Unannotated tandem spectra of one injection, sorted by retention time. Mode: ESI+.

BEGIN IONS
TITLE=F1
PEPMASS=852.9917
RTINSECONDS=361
380.2537 29
398.3094 257
399.3121 67
560.3586 33
561.3357 22
706.4302 999
707.3882 488
708.3860 100
850.4918 37
END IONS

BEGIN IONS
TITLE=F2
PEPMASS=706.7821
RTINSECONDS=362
366.3082 28
380.3224 59
398.3060 442
399.3207 128
558.2979 25
560.3379 999
561.2961 285
562.3578 88
704.3455 71
END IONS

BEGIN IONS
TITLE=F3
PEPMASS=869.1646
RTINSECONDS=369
380.2368 40
398.3776 367
399.3027 131
412.3575 60
493.5857 46
515.1902 92
519.1794 55
576.3552 44
694.0220 42
703.0223 46
706.3408 675
706.4923 183
707.3887 475
708.3522 65
721.5071 41
722.3610 999
723.3590 483
724.4031 227
735.4905 45
804.4434 43
805.1926 42
813.1592 43
816.4597 50
819.1782 46
824.0726 69
830.2720 46
834.7413 42
848.3851 150
849.3405 40
850.0792 65
850.4716 131
851.4197 128
852.5034 43
853.6592 47
866.4771 494
867.4116 88
END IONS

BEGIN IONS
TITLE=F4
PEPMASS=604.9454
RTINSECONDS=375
283.2411 29
288.1469 26
297.0071 34
314.1504 999
315.1405 196
319.1239 34
374.1034 37
390.9920 39
425.3053 47
426.3631 49
441.2525 174
442.2570 92
443.2555 50
447.1633 31
477.1766 26
486.1286 30
487.3032 26
489.1535 36
493.0843 44
496.3195 42
543.2869 25
545.0378 36
561.9607 24
569.0831 46
570.0642 26
570.3058 25
575.2877 34
581.0222 28
585.1744 64
586.2765 121
587.1118 154
587.2369 29
588.2187 88
588.3870 26
589.2255 27
595.3967 31
END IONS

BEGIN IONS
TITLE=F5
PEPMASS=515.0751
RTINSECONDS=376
331.1596 125
332.2016 123
375.8971 109
384.1634 161
384.9602 110
387.1539 553
388.1875 135
409.4933 110
423.3337 216
424.1060 173
425.0741 98
439.1632 204
445.1924 93
447.1105 124
451.1679 123
453.1737 222
455.1877 146
456.2785 107
457.1168 113
461.2097 172
465.1394 124
466.1574 85
467.2032 221
468.1710 124
469.1625 173
470.1927 151
479.2650 176
483.2306 111
483.9716 125
486.1411 206
488.1952 95
495.1973 774
496.0939 839
497.2054 999
498.1147 296
499.2428 163
END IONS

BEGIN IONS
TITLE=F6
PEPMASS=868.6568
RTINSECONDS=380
375.1556 68
380.3404 101
396.2505 91
398.2864 57
414.3704 46
437.2096 206
438.1524 40
453.1884 132
454.1452 49
493.2509 42
515.2758 84
516.2997 40
704.3856 76
706.3898 172
720.4989 83
721.3573 42
722.3992 341
723.3979 140
780.3142 56
808.3591 65
809.4119 42
820.1689 44
822.3910 67
824.3555 40
831.3362 48
832.2061 66
836.4347 696
837.4575 335
838.4252 125
849.4441 54
850.4810 999
851.4423 443
852.3993 136
852.7048 41
863.3808 43
866.4435 382
END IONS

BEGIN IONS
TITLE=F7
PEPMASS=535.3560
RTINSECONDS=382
242.9763 32
302.0843 42
303.0263 92
303.8345 63
318.0951 55
319.1121 36
328.1357 49
336.1172 157
348.3972 42
350.3670 41
363.1113 55
373.2316 46
374.2297 225
392.0534 46
398.1653 97
441.4592 31
453.1500 53
461.0806 32
472.1690 42
474.0277 41
476.0941 41
477.2038 38
481.0554 35
482.2838 111
482.7943 36
498.1621 84
499.2216 343
500.2386 152
514.3513 66
516.0889 83
516.2778 61
517.2384 999
517.6583 40
518.2715 244
519.2110 127
525.1155 46
END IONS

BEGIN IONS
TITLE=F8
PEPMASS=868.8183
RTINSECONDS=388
375.1924 199
398.3433 300
413.3200 237
468.1947 837
515.2887 367
527.1345 167
529.1983 227
535.2656 188
540.9556 189
569.9475 850
570.9600 386
571.9183 185
573.1392 163
607.8423 888
608.0291 388
608.9245 600
609.9717 376
610.7726 172
617.0886 171
706.4558 314
707.4714 207
721.2922 191
722.4517 386
738.5385 187
760.6198 253
804.3214 183
832.1903 181
836.4930 197
837.1251 176
848.1796 164
848.4523 185
849.3641 902
850.4344 999
851.5168 302
866.5356 453
866.9290 189
END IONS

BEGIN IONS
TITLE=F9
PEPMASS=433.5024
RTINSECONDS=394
234.1814 209
235.1742 24
241.1484 38
302.1667 64
303.1674 21
319.2194 62
320.2842 22
380.2590 214
381.2361 55
397.3057 28
398.2716 382
399.2701 117
415.2891 999
415.8858 26
416.2657 290
417.2092 30
END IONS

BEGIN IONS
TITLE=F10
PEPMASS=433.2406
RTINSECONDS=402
234.1512 83
241.1008 25
257.1011 20
302.1686 65
319.2233 30
331.2103 394
332.1911 73
378.2778 34
380.2454 83
395.2419 118
396.2290 390
397.2607 133
398.2590 227
399.2100 30
413.2476 999
414.2370 530
415.2216 660
416.2158 104
END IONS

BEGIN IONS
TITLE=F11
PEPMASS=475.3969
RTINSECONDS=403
180.1152 101
239.1277 999
240.1084 113
396.1722 57
397.2283 22
457.2239 187
458.2223 39
END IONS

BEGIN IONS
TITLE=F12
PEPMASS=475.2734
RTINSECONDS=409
161.0957 26
180.0716 80
181.1622 41
231.0581 28
232.1253 25
239.1083 918
240.1375 130
241.1049 120
259.0737 82
260.1599 32
267.0927 27
277.0576 54
301.1392 27
311.1332 28
315.1340 29
351.1969 22
363.2050 24
371.0013 24
393.3361 24
396.2475 75
403.3755 23
409.2983 30
421.2227 43
422.2683 54
423.2519 55
427.2233 71
437.2253 99
438.1199 55
439.2403 458
440.2903 198
441.2150 31
455.2369 102
456.1721 130
457.2378 999
458.2376 290
459.3434 57
END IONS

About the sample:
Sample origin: Fungi
Mass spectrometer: amaZon X
Preparation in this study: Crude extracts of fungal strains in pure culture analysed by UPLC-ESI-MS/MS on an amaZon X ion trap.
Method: UPLC-ESI-MS/MS, amaZon X
Material: crude extract of pure fungal culture
Setting: root endosphere isolate
Study: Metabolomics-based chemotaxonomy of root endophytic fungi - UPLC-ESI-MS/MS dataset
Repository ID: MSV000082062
